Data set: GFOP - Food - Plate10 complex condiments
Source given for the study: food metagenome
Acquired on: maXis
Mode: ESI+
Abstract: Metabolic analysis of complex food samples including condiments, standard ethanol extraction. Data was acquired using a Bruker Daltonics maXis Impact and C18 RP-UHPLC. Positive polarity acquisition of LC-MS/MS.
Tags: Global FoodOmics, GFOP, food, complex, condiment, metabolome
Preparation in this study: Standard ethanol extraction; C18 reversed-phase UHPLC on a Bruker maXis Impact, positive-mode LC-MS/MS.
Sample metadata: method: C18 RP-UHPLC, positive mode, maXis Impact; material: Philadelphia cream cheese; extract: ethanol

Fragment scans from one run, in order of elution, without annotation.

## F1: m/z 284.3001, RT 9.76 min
{201.058, 100}, {284.297, 60}, {135.046, 30}, {143.052, 25}
{171.048, 24}, {115.056, 18}, {210.886, 14}, {159.047, 14}
{202.062, 10}, {151.099, 8}, {70.067, 7}, {173.064, 7}
{266.287, 6}, {201.026, 6}, {233.905, 5}, {84.083, 5}
{192.876, 5}, {102.095, 5}

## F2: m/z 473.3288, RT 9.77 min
{361.198, 100}, {305.135, 43}, {362.203, 25}, {417.257, 23}
{249.072, 12}, {306.134, 10}, {418.267, 10}, {250.074, 6}
{361.142, 3}

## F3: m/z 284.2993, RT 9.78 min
{201.058, 100}, {135.046, 39}, {284.299, 37}, {143.051, 25}
{171.046, 22}, {115.057, 16}, {173.063, 12}, {159.045, 8}
{238.884, 6}, {202.060, 5}, {233.901, 5}, {230.873, 5}
{116.973, 5}, {151.101, 5}, {228.897, 5}, {84.083, 5}

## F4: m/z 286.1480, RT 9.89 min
{201.058, 100}, {135.045, 62}, {171.048, 26}, {143.050, 22}
{286.145, 17}, {115.056, 15}, {202.063, 13}, {173.063, 10}
{284.294, 10}, {151.103, 10}, {159.048, 8}, {228.897, 6}
{251.915, 5}, {172.046, 3}, {233.900, 3}

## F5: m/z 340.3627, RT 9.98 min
{340.363, 100}, {88.078, 11}, {338.345, 3}, {184.079, 1}
{71.050, 1}, {97.100, 1}

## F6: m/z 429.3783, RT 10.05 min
{165.093, 100}, {164.086, 24}, {205.125, 17}, {166.096, 12}
{163.115, 10}, {429.381, 10}, {177.094, 9}, {149.098, 8}
{233.154, 7}, {219.140, 6}, {191.108, 6}, {136.091, 5}
{187.113, 5}, {135.083, 5}, {175.110, 4}, {137.098, 4}
{109.105, 4}, {206.129, 3}, {247.174, 3}, {204.119, 3}
{139.075, 3}, {177.134, 3}

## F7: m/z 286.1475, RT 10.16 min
{201.057, 100}, {135.046, 47}, {143.050, 32}, {171.046, 26}
{115.056, 16}, {286.149, 13}, {202.060, 11}, {138.094, 7}
{159.043, 7}, {228.901, 6}, {173.064, 6}, {116.977, 5}
{117.960, 5}, {230.892, 5}, {151.103, 5}, {284.299, 4}
{246.910, 4}, {238.883, 4}, {131.050, 3}, {136.049, 3}
{133.979, 3}, {256.896, 3}

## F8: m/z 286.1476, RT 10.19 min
{201.057, 100}, {135.046, 44}, {171.047, 20}, {286.149, 17}
{143.051, 17}, {115.055, 13}, {202.061, 10}, {173.064, 9}
{159.047, 8}, {138.094, 7}, {228.897, 5}, {251.914, 5}
{192.872, 5}, {115.965, 5}, {210.887, 5}, {220.874, 4}
{284.300, 4}, {172.052, 4}, {230.881, 3}, {133.977, 3}

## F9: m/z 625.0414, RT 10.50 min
{622.036, 100}, {623.039, 18}, {540.012, 10}, {477.996, 4}
{558.023, 4}, {475.999, 2}

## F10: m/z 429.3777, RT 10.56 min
{165.092, 100}, {164.085, 18}, {191.109, 15}, {177.094, 15}
{149.098, 12}, {429.377, 11}, {205.124, 11}, {166.096, 9}
{219.140, 8}, {163.112, 8}, {137.097, 6}, {233.159, 4}
{151.077, 4}, {175.113, 4}, {135.083, 4}, {206.127, 3}
{177.127, 3}, {203.110, 3}, {136.089, 3}, {150.100, 2}
{220.142, 2}, {401.342, 2}

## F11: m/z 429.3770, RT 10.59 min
{165.093, 100}, {164.085, 20}, {163.113, 13}, {205.126, 13}
{177.093, 12}, {149.098, 12}, {429.378, 10}, {166.099, 9}
{219.141, 9}, {191.109, 8}, {175.114, 6}, {177.128, 5}
{137.097, 4}, {173.132, 4}, {233.157, 3}, {201.127, 3}
{135.080, 3}, {136.090, 2}, {121.103, 2}, {203.110, 2}
{247.174, 2}

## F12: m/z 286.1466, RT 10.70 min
{201.057, 100}, {135.046, 51}, {143.051, 22}, {171.046, 19}
{115.056, 19}, {286.149, 14}, {173.062, 13}, {202.061, 10}
{228.897, 9}, {159.045, 6}, {230.894, 5}, {233.904, 5}
{151.100, 5}, {138.093, 4}, {192.874, 4}, {210.886, 4}
{246.906, 4}, {212.883, 4}, {256.891, 4}, {131.050, 3}
{238.882, 3}, {144.053, 3}

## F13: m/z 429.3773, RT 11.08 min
{165.092, 100}, {205.125, 22}, {163.113, 17}, {177.094, 17}
{149.098, 16}, {166.096, 15}, {191.109, 14}, {429.377, 13}
{219.140, 12}, {164.085, 11}, {427.344, 8}, {203.056, 7}
{233.159, 6}, {187.113, 6}, {175.113, 5}, {135.116, 5}
{275.208, 5}, {201.132, 4}, {331.262, 4}, {176.082, 4}

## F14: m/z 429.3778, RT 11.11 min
{165.092, 100}, {177.091, 14}, {191.108, 14}, {149.100, 14}
{166.095, 13}, {205.122, 13}, {429.377, 12}, {164.085, 9}
{187.114, 9}, {163.113, 7}, {175.115, 7}, {219.142, 6}
{261.188, 6}, {179.107, 5}, {137.099, 5}, {173.099, 4}
{247.172, 4}, {95.088, 4}, {233.157, 4}

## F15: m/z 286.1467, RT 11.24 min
{201.057, 100}, {135.046, 44}, {210.885, 22}, {143.053, 21}
{115.056, 20}, {228.898, 19}, {171.045, 17}, {116.972, 16}
{286.148, 15}, {115.965, 14}, {202.060, 12}, {233.903, 12}
{173.061, 12}, {256.891, 12}, {238.880, 11}, {220.876, 11}
{192.876, 11}, {133.976, 10}, {117.961, 8}, {246.907, 8}
{230.886, 7}, {235.897, 7}

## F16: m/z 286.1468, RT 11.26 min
{201.057, 100}, {135.046, 52}, {228.896, 42}, {143.050, 30}
{115.055, 26}, {233.903, 25}, {171.047, 23}, {210.885, 20}
{173.061, 15}, {286.148, 15}, {246.909, 14}, {116.975, 14}
{230.889, 12}, {115.966, 12}, {238.881, 12}, {159.046, 10}
{133.975, 10}, {240.879, 10}, {212.884, 8}, {138.094, 8}
{202.059, 8}, {192.873, 7}

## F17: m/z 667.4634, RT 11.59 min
{667.457, 100}, {481.309, 10}, {186.127, 7}, {651.442, 5}
{389.251, 5}

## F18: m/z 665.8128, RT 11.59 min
{662.793, 100}, {117.092, 54}, {621.436, 50}, {591.381, 49}
{649.418, 49}, {505.342, 46}, {663.454, 46}, {447.304, 44}
{409.778, 39}, {525.362, 39}, {438.291, 36}, {663.127, 34}

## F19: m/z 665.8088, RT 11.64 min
{662.783, 100}, {663.126, 88}, {505.341, 72}, {621.422, 71}
{663.943, 66}, {409.269, 61}, {467.317, 55}, {563.382, 52}
{663.462, 51}

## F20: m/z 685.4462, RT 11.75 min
{685.445, 100}, {683.438, 1}, {553.343, 1}, {609.402, 1}
{496.291, 1}, {608.406, 1}, {665.486, 1}, {497.277, 1}
{682.470, 1}

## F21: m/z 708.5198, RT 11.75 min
{607.399, 100}, {663.464, 93}, {551.336, 73}, {495.272, 49}
{608.401, 42}, {664.465, 36}, {552.338, 36}, {496.276, 19}
{609.399, 11}, {665.473, 10}, {439.206, 7}, {552.291, 4}
{497.286, 3}, {666.467, 3}, {708.513, 3}, {553.348, 3}
{609.344, 2}, {577.445, 2}

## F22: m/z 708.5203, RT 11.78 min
{607.399, 100}, {551.336, 88}, {663.463, 86}, {495.272, 62}
{664.464, 50}, {608.401, 46}, {552.339, 35}, {496.274, 21}
{609.409, 11}, {439.209, 10}, {665.466, 10}, {553.343, 7}
{497.284, 3}, {663.340, 3}, {708.519, 2}

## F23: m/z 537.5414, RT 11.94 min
{282.283, 100}, {299.309, 23}, {283.286, 22}, {281.298, 16}
{300.314, 7}, {254.250, 4}, {537.545, 4}

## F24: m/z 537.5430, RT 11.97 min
{282.283, 100}, {299.309, 26}, {283.285, 21}, {281.300, 17}
{300.314, 5}, {537.542, 4}, {381.808, 2}

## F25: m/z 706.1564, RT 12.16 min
{706.156, 100}, {703.554, 64}, {704.555, 33}, {447.300, 21}
{438.294, 15}, {704.494, 10}, {233.180, 8}, {380.244, 8}
{321.245, 8}, {409.277, 8}, {467.820, 8}, {438.799, 7}
{505.342, 7}, {467.322, 7}, {607.408, 7}

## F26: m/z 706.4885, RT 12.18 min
{706.491, 100}, {703.556, 30}, {704.561, 18}, {704.515, 11}
{467.313, 7}, {679.473, 7}, {621.430, 7}, {525.352, 7}
{496.334, 6}, {409.277, 6}, {505.343, 5}, {607.385, 5}
{563.382, 5}, {429.290, 5}, {447.310, 5}, {117.094, 5}
{293.210, 4}

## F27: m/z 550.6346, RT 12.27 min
{550.637, 100}, {550.532, 5}

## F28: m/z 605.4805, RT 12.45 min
{605.483, 100}, {495.443, 17}, {327.258, 11}, {517.424, 9}
{377.272, 9}, {405.309, 8}, {355.288, 7}, {349.241, 5}

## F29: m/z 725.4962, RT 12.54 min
{725.500, 100}, {657.509, 23}, {438.291, 14}, {380.249, 10}
{658.514, 9}, {409.770, 6}, {505.342, 6}, {117.095, 5}
{409.272, 5}, {591.497, 5}, {583.396, 5}

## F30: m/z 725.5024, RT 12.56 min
{725.502, 100}, {657.509, 23}, {658.516, 13}, {351.228, 13}
{591.502, 12}, {447.295, 9}, {525.356, 9}, {496.339, 7}
{409.268, 7}, {389.254, 7}, {592.500, 6}, {438.294, 6}

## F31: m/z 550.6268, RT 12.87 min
{550.634, 100}

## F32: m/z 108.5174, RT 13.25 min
{99.948, 100}, {106.017, 52}, {90.946, 47}, {57.936, 46}
{97.010, 39}, {96.009, 28}, {88.005, 26}, {87.004, 23}
{100.943, 22}, {72.938, 16}

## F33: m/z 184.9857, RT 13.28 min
{116.971, 100}, {113.964, 81}, {97.969, 72}, {131.974, 45}
{118.967, 29}, {136.954, 27}, {117.979, 26}, {118.943, 26}
{126.966, 18}, {115.979, 16}, {56.944, 11}, {159.970, 10}
{141.960, 8}, {55.937, 7}, {119.975, 7}, {90.947, 6}
{128.963, 5}, {72.937, 5}, {57.939, 5}, {93.955, 4}
{114.965, 4}, {128.937, 4}

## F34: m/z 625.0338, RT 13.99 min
{622.029, 100}, {623.032, 18}, {540.006, 10}, {558.017, 4}
{477.989, 4}, {475.993, 2}
